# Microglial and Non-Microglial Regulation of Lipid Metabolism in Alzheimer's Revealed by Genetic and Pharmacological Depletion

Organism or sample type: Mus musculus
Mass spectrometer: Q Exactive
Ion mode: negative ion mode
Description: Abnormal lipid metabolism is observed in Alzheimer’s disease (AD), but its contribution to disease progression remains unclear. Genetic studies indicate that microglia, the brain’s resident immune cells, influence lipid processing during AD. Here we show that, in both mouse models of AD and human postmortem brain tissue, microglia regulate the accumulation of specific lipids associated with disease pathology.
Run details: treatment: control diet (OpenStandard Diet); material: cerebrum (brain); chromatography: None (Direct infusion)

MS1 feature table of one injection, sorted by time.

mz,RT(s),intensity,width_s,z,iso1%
778.573,52,1.6e4,4,-,-
911.557,52,1.5e4,8,-,-
595.271,52,1.4e4,3,-,-
996.971,53,1.9e4,7,-,-
898.504,53,1.4e4,3,-,-
757.935,53,1.4e4,3,-,-
868.948,54,2.0e4,17,-,-
916.919,54,2.7e4,6,-,-
573.274,54,1.9e4,5,-,-
786.848,55,3.4e4,29,-,-
761.898,56,3.3e4,9,-,-
700.525,56,3.1e4,39,-,-
723.475,56,3.1e4,10,-,-
907.924,56,2.8e4,3,-,-
552.191,56,2.7e4,8,-,-
673.551,56,2.6e4,3,-,-
865.562,56,2.6e4,6,-,-
827.516,56,2.5e4,8,-,-
826.548,56,2.4e4,6,-,-
611.283,56,2.3e4,5,-,-
701.943,56,2.2e4,4,-,-
886.920,56,2.1e4,22,-,-
609.452,56,1.9e4,4,-,-
685.500,56,1.9e4,7,-,-
766.513,56,1.9e4,8,-,-
604.948,56,1.8e4,10,-,-
690.462,56,1.8e4,7,-,-
788.940,56,2.5e4,9,-,-
934.940,56,2.0e4,10,-,-
702.469,56,1.9e4,8,-,-
781.517,56,1.6e4,5,-,-
759.534,57,1.3e4,2,-,-
728.902,59,3.6e4,14,-,-
942.418,59,3.6e4,17,-,-
852.839,59,3.5e4,28,-,-
718.440,59,3.5e4,12,-,-
716.520,59,3.1e4,7,-,-
674.947,59,3.1e4,26,-,-
763.000,59,2.9e4,4,-,-
778.572,59,2.9e4,5,-,-
713.491,59,2.9e4,4,2,105
842.544,59,2.8e4,10,-,-
892.642,59,2.5e4,5,-,-
771.529,59,2.5e4,6,-,-
880.941,59,2.4e4,10,-,-
658.442,59,2.2e4,7,-,-
581.292,59,1.9e4,7,-,-
974.912,60,3.7e4,9,-,-
840.932,60,3.7e4,8,-,-
976.925,60,3.7e4,19,-,-
811.895,60,3.7e4,4,-,-
705.453,60,3.7e4,8,-,-
992.415,60,3.4e4,14,-,-
628.909,60,3.3e4,8,-,-
848.635,60,3.3e4,4,-,-
838.537,60,3.3e4,15,-,-
645.910,60,3.2e4,7,-,-
876.620,60,3.1e4,4,-,-
818.527,60,3.1e4,5,-,-
568.450,60,3.0e4,12,-,-
660.948,60,3.0e4,7,-,-
683.936,60,3.0e4,9,-,-
712.437,60,2.9e4,3,-,-
691.373,60,2.9e4,33,-,-
784.985,60,2.9e4,3,-,-
578.912,60,2.8e4,13,-,-
701.439,60,2.8e4,8,-,-
776.556,60,2.7e4,15,-,-
844.604,60,2.7e4,19,-,-
581.431,60,2.7e4,5,-,-
682.474,60,2.6e4,9,-,-
646.436,60,2.5e4,24,-,-
870.944,60,2.4e4,4,-,-
566.951,60,2.4e4,24,-,-
837.579,60,2.3e4,4,-,-
740.382,60,2.3e4,6,-,-
781.530,60,2.3e4,4,-,-
602.409,60,2.3e4,7,-,-
810.941,60,2.2e4,17,-,-
893.618,60,2.0e4,4,-,-
580.279,60,1.8e4,5,-,-
707.449,60,1.7e4,4,-,-
635.447,60,3.7e4,4,-,-
608.941,60,3.2e4,9,-,-
656.940,60,2.9e4,29,-,-
651.946,60,2.8e4,5,-,-
556.315,60,2.8e4,6,-,-
603.403,60,2.2e4,4,-,-
815.561,60,2.2e4,17,-,-
841.499,60,2.0e4,7,-,-
647.428,60,1.9e4,4,-,-
727.001,61,3.4e4,3,-,-
711.901,61,2.7e4,7,-,-
723.475,61,2.4e4,4,-,-
812.541,61,3.3e4,2,-,-
792.431,64,1.5e4,6,-,-
856.507,65,1.5e4,8,-,-
943.800,65,1.5e4,4,-,-
838.538,65,1.3e4,6,-,-
844.943,65,1.0e4,3,-,-
816.926,65,1.0e4,3,-,-
692.445,65,1.0e4,4,-,-
621.122,66,1.0e4,4,-,-
855.497,66,9.9e3,3,-,-
583.404,67,9.9e3,7,-,-
892.531,67,2.2e4,6,-,-
579.409,67,2.1e4,10,-,-
797.546,67,1.4e4,9,-,-
611.436,67,1.3e4,6,-,-
648.350,67,1.3e4,7,-,-
799.539,67,1.2e4,4,-,-
777.511,67,1.0e4,4,-,-
812.539,68,2.8e4,8,-,-
879.498,68,2.7e4,7,-,-
728.558,68,2.6e4,7,1,53
832.604,68,2.4e4,6,-,-
778.573,68,1.8e4,10,1,65
660.551,68,1.7e4,7,-,-
730.545,68,1.6e4,9,-,-
659.449,68,1.3e4,12,-,-
749.407,68,1.3e4,12,-,-
614.462,68,1.3e4,7,-,-
795.516,68,1.2e4,4,-,-
934.940,68,1.2e4,5,-,-
689.386,68,1.2e4,5,-,-
692.376,68,1.1e4,7,-,-
918.831,69,1.4e4,9,-,-
736.438,69,1.3e4,7,-,-
667.461,69,1.2e4,9,-,-
818.528,69,1.1e4,6,-,-
575.232,69,1.3e4,8,-,-
825.433,70,8.8e3,5,-,-
655.461,71,6.7e3,5,-,-
744.552,72,2.7e4,3,-,-
834.429,72,2.1e4,3,-,-
980.934,72,2.0e4,2,-,-
912.390,72,1.8e4,4,-,-
784.432,72,1.8e4,3,-,-
816.925,72,1.8e4,5,-,-
830.589,72,1.7e4,8,-,-
978.885,72,1.6e4,13,-,-
830.945,72,1.6e4,3,-,-
706.936,72,1.5e4,5,-,-
795.900,72,1.4e4,6,-,-
681.958,72,1.4e4,2,-,-
976.781,72,1.3e4,5,-,-
619.258,72,1.3e4,4,-,-
827.436,72,1.3e4,4,-,-
795.441,72,1.3e4,6,-,-
661.427,72,1.2e4,5,-,-
927.887,72,1.2e4,3,-,-
734.434,72,1.2e4,4,-,-
661.904,72,1.8e4,3,-,-
692.445,72,1.5e4,5,-,-
884.926,72,1.3e4,9,-,-
924.926,75,3.1e4,4,-,-
668.444,75,3.7e4,4,-,-
874.927,75,3.7e4,3,2,65
961.884,75,3.6e4,3,-,-
842.424,75,3.6e4,3,-,-
568.450,75,3.3e4,4,-,-
818.433,75,2.4e4,13,-,-
894.887,75,2.4e4,5,-,-
646.953,75,1.5e4,12,-,-
722.949,75,8.9e3,6,-,-
911.888,76,3.7e4,4,-,-
695.906,76,3.7e4,3,-,-
842.587,76,3.7e4,2,-,-
551.188,76,3.7e4,6,-,-
593.234,76,3.7e4,2,-,-
711.901,76,3.6e4,3,-,-
683.936,76,3.6e4,3,-,-
966.915,76,3.5e4,9,-,-
742.536,76,3.5e4,12,-,-
860.589,76,3.5e4,3,-,-
772.985,76,3.5e4,2,2,147
944.883,76,3.4e4,3,-,-
779.425,76,3.4e4,3,-,-
757.383,76,3.4e4,3,-,-
733.485,76,3.4e4,3,-,-
685.444,76,3.2e4,14,-,-
679.358,76,3.2e4,4,-,-
844.890,76,3.1e4,4,-,-
827.455,76,3.1e4,3,-,-
770.526,76,3.1e4,3,-,-
975.415,76,3.0e4,4,-,-
854.494,76,3.0e4,3,-,-
901.425,76,3.0e4,3,-,-
645.432,76,3.0e4,3,-,-
846.525,76,2.9e4,5,-,-
807.931,76,2.9e4,4,-,-
659.440,76,2.9e4,5,-,-
711.364,76,2.9e4,3,-,-
861.546,76,2.8e4,3,-,-
794.567,76,2.8e4,3,-,-
866.922,76,2.8e4,16,-,-
771.391,76,2.7e4,3,-,-
559.471,76,2.7e4,6,-,-
600.255,76,2.7e4,6,-,-
617.401,76,2.7e4,3,-,-
575.442,76,2.5e4,4,-,-
796.510,76,2.5e4,3,-,-
621.353,76,2.5e4,2,-,-
623.435,76,2.5e4,6,-,-
823.452,76,2.5e4,6,-,-
884.425,76,2.4e4,3,-,-
984.418,76,2.4e4,5,-,-
782.494,76,2.3e4,3,-,-
928.889,76,2.2e4,13,-,-
601.446,76,2.1e4,4,-,-
736.438,76,2.1e4,3,-,-
614.462,76,2.1e4,5,-,-
561.216,76,2.0e4,29,-,-
588.301,77,1.5e4,9,-,-
723.476,78,1.3e4,4,-,-
776.557,80,3.6e4,6,-,-
751.436,80,3.5e4,12,-,-
716.520,80,2.7e4,17,-,-
943.801,80,1.9e4,12,-,-
925.422,80,1.9e4,13,-,-
823.579,80,1.7e4,6,-,-
565.517,80,1.7e4,4,-,-
633.323,80,1.5e4,5,-,-
744.950,80,1.3e4,4,-,-
654.945,80,1.3e4,5,-,-
594.961,81,1.5e4,7,-,-
700.525,81,3.5e4,3,-,-
739.379,81,3.4e4,17,-,-
826.558,81,3.3e4,8,-,-
861.891,81,3.3e4,5,-,-
730.951,81,3.2e4,7,-,-
832.604,81,2.9e4,3,-,-
980.934,81,2.9e4,5,-,-
632.327,81,2.5e4,17,-,-
743.940,81,2.4e4,11,-,-
770.526,81,2.4e4,9,-,-
748.483,81,2.2e4,3,-,-
768.954,81,2.1e4,14,-,-
765.565,81,2.1e4,12,-,-
830.589,81,2.1e4,9,-,-
634.335,81,2.1e4,9,-,-
879.604,81,2.0e4,6,-,-
673.391,81,2.0e4,7,-,-
854.589,81,2.0e4,11,-,-
862.651,81,1.9e4,8,-,-
727.443,81,1.9e4,10,-,-
659.383,81,1.9e4,25,-,-
657.531,81,1.8e4,6,-,-
770.503,81,1.7e4,4,-,-
692.445,81,1.6e4,6,-,-
844.604,81,1.6e4,6,-,-
749.407,81,1.5e4,10,-,-
554.344,81,1.5e4,4,-,-
644.958,81,1.5e4,6,-,-
794.894,81,1.4e4,6,-,-
724.498,81,1.4e4,9,-,-
728.376,81,1.3e4,9,-,-
718.441,82,2.9e4,5,-,-
693.943,82,2.5e4,10,1,58
834.619,82,2.2e4,8,-,-
550.947,82,2.0e4,14,-,-
792.430,82,2.0e4,13,-,-
742.441,82,1.8e4,15,-,-
830.945,82,1.7e4,4,-,-
884.927,82,1.7e4,7,-,-
993.923,82,1.6e4,10,-,-
782.494,82,1.6e4,5,-,-
894.940,82,1.6e4,4,-,-
717.524,82,1.5e4,5,-,-
855.498,82,1.5e4,5,-,-
695.462,82,1.5e4,4,-,-
887.476,82,1.9e4,11,-,-
735.441,82,1.8e4,4,-,-
960.426,82,1.6e4,6,-,-
601.445,82,1.6e4,8,-,-
896.979,82,1.5e4,4,-,-
768.437,83,2.9e4,8,-,-
777.561,83,1.9e4,7,-,-
795.899,83,1.6e4,3,-,-
862.393,83,1.1e4,3,-,-
934.422,83,2.3e4,17,-,-
851.429,84,2.2e4,13,-,-
795.441,84,1.7e4,3,-,-
566.951,84,1.5e4,6,-,-
984.418,85,2.0e4,7,-,-
721.500,85,1.3e4,3,-,-
802.956,86,1.1e4,8,-,-
902.950,86,1.3e4,5,-,-
743.540,86,1.1e4,3,-,-
949.914,86,1.0e4,5,-,-
613.299,86,8.8e3,6,-,-
689.386,86,8.7e3,5,-,-
972.915,87,1.7e4,8,-,-
951.422,87,1.6e4,11,-,-
559.455,87,1.6e4,6,-,-
948.859,87,1.2e4,4,-,-
751.939,87,2.0e4,6,-,-
777.440,87,1.4e4,3,-,-
692.445,87,1.3e4,7,-,-
593.951,89,3.5e4,3,-,-
677.447,89,3.3e4,5,-,-
967.921,89,3.1e4,7,-,-
834.485,89,3.1e4,4,-,-
565.518,89,2.7e4,7,-,-
567.533,89,2.7e4,5,-,-
844.604,89,2.5e4,2,-,-
834.430,89,2.5e4,12,-,-
815.561,89,2.5e4,4,-,-
568.437,89,2.4e4,3,-,-
846.525,89,2.4e4,9,-,-
868.430,89,2.4e4,3,-,-
609.452,89,2.4e4,4,-,-
816.925,89,2.3e4,13,-,-
858.468,89,2.2e4,25,-,-
856.507,89,2.2e4,3,-,-
774.526,89,2.1e4,8,-,-
838.538,89,2.1e4,5,-,-
841.532,89,1.9e4,5,-,-
818.529,89,1.9e4,9,-,-
689.459,89,1.9e4,3,-,-
841.499,89,1.8e4,6,-,-
664.346,89,1.8e4,3,-,-
659.439,89,1.8e4,10,-,-
721.479,89,1.8e4,4,-,-
706.937,89,1.8e4,4,-,-
757.935,89,1.8e4,6,-,-
986.931,89,1.8e4,14,-,-
633.939,90,1.6e4,3,-,-
927.933,90,1.3e4,6,-,-
673.392,91,1.1e4,3,-,-
943.926,92,1.2e4,4,-,-
611.094,93,1.1e4,6,-,-
593.284,93,7.1e3,4,-,-
575.442,94,1.9e4,4,-,-
779.425,94,1.6e4,8,-,-
855.499,94,1.6e4,5,-,-
772.985,94,1.4e4,2,-,-
936.838,94,1.2e4,3,-,-
854.588,94,1.0e4,4,-,-
768.543,94,9.8e3,7,-,-
702.963,95,1.3e4,15,-,-
634.335,95,1.0e4,4,-,-
735.441,96,2.1e4,14,-,-
661.544,96,1.4e4,9,-,-
613.300,96,1.4e4,4,-,-
976.781,96,1.3e4,4,-,-
659.449,96,1.2e4,10,-,-
644.957,96,1.1e4,6,-,-
658.442,96,8.4e3,3,-,-
893.930,97,1.4e4,4,-,-
664.346,97,1.0e4,4,-,-
633.939,98,1.2e4,4,-,-
841.499,98,1.2e4,9,-,-
695.906,99,3.7e4,6,-,-
904.945,99,3.3e4,3,-,-
568.450,99,3.2e4,6,-,-
792.542,99,3.0e4,4,-,-
742.536,99,2.7e4,3,-,-
962.970,99,2.6e4,5,-,-
966.915,99,2.6e4,7,-,-
830.531,99,2.6e4,4,-,-
844.640,99,2.3e4,8,-,-
902.950,99,2.3e4,7,-,-
711.365,99,2.3e4,4,-,-
878.893,99,2.2e4,4,-,-
745.903,99,2.2e4,15,-,-
744.951,99,2.1e4,6,-,-
568.437,99,2.0e4,4,-,-
807.931,99,1.9e4,5,-,-
784.432,99,1.8e4,14,-,-
748.480,99,1.8e4,10,-,-
575.442,99,1.7e4,20,-,-
657.532,99,1.7e4,3,-,-
854.589,99,1.6e4,3,-,-
948.859,99,1.6e4,10,-,-
588.301,99,1.5e4,17,-,-
594.960,99,1.4e4,6,-,-
749.407,99,1.4e4,10,-,-
795.441,99,1.4e4,7,-,-
927.934,99,1.3e4,5,-,-
803.560,99,1.3e4,4,-,-
782.494,99,1.3e4,7,-,-
833.607,99,1.2e4,4,-,-
862.651,100,2.1e4,4,-,-
560.954,100,1.9e4,12,-,-
978.885,100,1.7e4,6,-,-
550.947,100,1.7e4,5,-,-
802.956,100,1.6e4,7,-,-
818.529,100,1.5e4,7,-,-
552.455,100,1.4e4,8,-,-
887.609,100,1.3e4,7,-,-
812.577,100,1.3e4,9,-,-
972.914,100,1.3e4,12,-,-
742.441,100,1.2e4,5,-,-
633.324,100,9.9e3,5,-,-
862.393,100,1.4e4,10,-,-
602.451,100,1.4e4,9,-,-
659.439,103,1.6e4,5,-,-
772.984,103,1.9e4,10,-,-
795.900,103,1.6e4,7,-,-
